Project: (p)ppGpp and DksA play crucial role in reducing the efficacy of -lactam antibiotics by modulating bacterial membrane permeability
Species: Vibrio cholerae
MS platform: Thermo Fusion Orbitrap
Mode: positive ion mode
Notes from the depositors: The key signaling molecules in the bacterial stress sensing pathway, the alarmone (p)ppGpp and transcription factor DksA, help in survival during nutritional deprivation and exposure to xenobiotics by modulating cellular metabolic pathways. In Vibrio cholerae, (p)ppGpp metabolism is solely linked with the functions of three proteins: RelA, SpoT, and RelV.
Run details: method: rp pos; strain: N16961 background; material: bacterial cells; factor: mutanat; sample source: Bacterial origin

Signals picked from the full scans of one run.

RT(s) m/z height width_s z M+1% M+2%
364 128.1071 5.8e3 44 - - -
364 502.2871 5.6e3 11 - - -
364 302.1445 5.4e3 34 - - -
364 227.2369 4.9e3 39 - - -
364 134.0380 3.5e3 12 - - -
366 305.1571 3.7e4 7 - - -
366 283.1752 2.8e4 7 - - -
366 138.0550 1.5e4 34 - - -
366 382.1611 1.0e4 11 - - -
366 129.0544 8.7e3 25 - - -
366 326.2075 7.6e3 7 - - -
366 165.1387 4.9e3 9 - - -
366 128.1152 4.6e3 16 - - -
366 168.9804 3.9e3 41 - - -
368 261.1445 1.3e4 12 - - -
368 205.1224 6.7e3 142 - - -
368 136.1050 5.9e3 20 - - -
368 257.1360 5.0e3 12 - - -
368 293.2881 3.4e3 11 - - -
370 197.1173 4.4e3 11 - - -
370 280.0968 3.9e3 14 - - -
371 116.0166 6.1e3 121 - - -
371 115.0389 5.8e3 39 - - -
371 336.1918 5.3e3 16 - - -
371 82.9450 4.7e3 32 - - -
373 218.1832 5.1e3 21 - - -
373 143.9969 4.3e3 35 - - -
373 165.1638 3.4e3 12 - - -
375 388.8358 1.7e4 20 3 58 -
375 215.0890 1.2e4 9 - - -
375 183.0992 1.2e4 21 - - -
375 465.7031 1.1e4 7 - - -
375 267.2320 5.0e3 9 - - -
375 168.0080 4.5e3 34 - - -
377 373.0378 2.1e4 9 - - -
377 368.0823 1.1e4 7 - - -
377 448.5764 1.0e4 30 3 76 -
377 151.0752 7.6e3 101 - - -
377 357.0669 4.9e3 12 - - -
377 343.1977 4.5e3 11 - - -
377 236.2090 4.2e3 14 - - -
377 179.0679 3.7e3 11 - - -
378 417.2345 2.5e4 7 - - -
378 183.1016 1.1e4 62 - - -
378 151.9746 7.1e3 160 - - -
378 137.0593 5.5e3 30 - - -
378 104.0707 5.3e3 25 - - -
378 141.0659 5.3e3 50 - - -
378 201.1122 4.6e3 46 - - -
378 234.9462 4.3e3 16 - - -
378 301.1325 4.3e3 28 - - -
378 222.1125 4.2e3 16 - - -
378 225.1098 4.1e3 16 - - -
380 115.0755 3.3e4 511 - - -
380 165.0910 1.9e4 18 - - -
380 356.0694 6.4e3 55 - - -
380 229.2163 5.5e3 62 - - -
380 449.1215 5.3e3 32 - - -
382 389.2396 2.0e4 7 - - -
382 177.1638 1.3e4 217 - - -
382 256.2352 1.2e4 279 - - -
382 392.2878 5.7e3 23 - - -
382 469.0990 5.4e3 85 - - -
382 152.9692 5.1e3 21 - - -
382 191.1794 4.1e3 9 - - -
384 148.9758 2.6e4 12 - - -
384 417.5492 1.9e4 9 - - -
384 255.1721 1.1e4 248 - - -
384 447.7112 9.7e3 7 - - -
384 235.1904 4.9e3 11 - - -
384 250.1034 4.5e3 7 - - -
384 164.1362 4.3e3 12 - - -
384 134.0380 3.8e3 12 - - -
386 162.9914 4.4e4 44 - - -
386 161.0122 1.0e4 287 - - -
386 137.0296 5.4e3 39 - - -
386 153.0068 5.1e3 16 - - -
386 216.1288 4.2e3 20 - - -
387 359.2290 1.3e4 14 - - -
387 410.1923 1.0e4 7 - - -
387 455.4072 9.0e3 172 - - -
387 239.0762 5.5e3 28 - - -
387 169.0472 5.3e3 21 - - -
387 217.0319 4.6e3 41 - - -
389 198.9849 2.7e4 231 - - -
389 159.1016 7.1e3 243 - - -
389 248.9674 6.6e3 51 - - -
389 253.2527 6.3e3 192 - - -
389 594.1584 6.1e3 30 - - -
389 280.0967 5.0e3 9 - - -
391 148.9758 2.8e4 23 - - -
391 514.2207 1.5e4 7 - - -
391 169.0860 1.4e4 28 - - -
391 343.1494 1.1e4 7 - - -
391 191.0679 8.4e3 19 - - -
391 299.1264 7.6e3 192 - - -
391 255.2683 5.0e3 11 - - -
391 131.9615 4.1e3 21 - - -
393 167.0131 3.8e4 232 - - -
393 674.3720 3.3e4 7 - - -
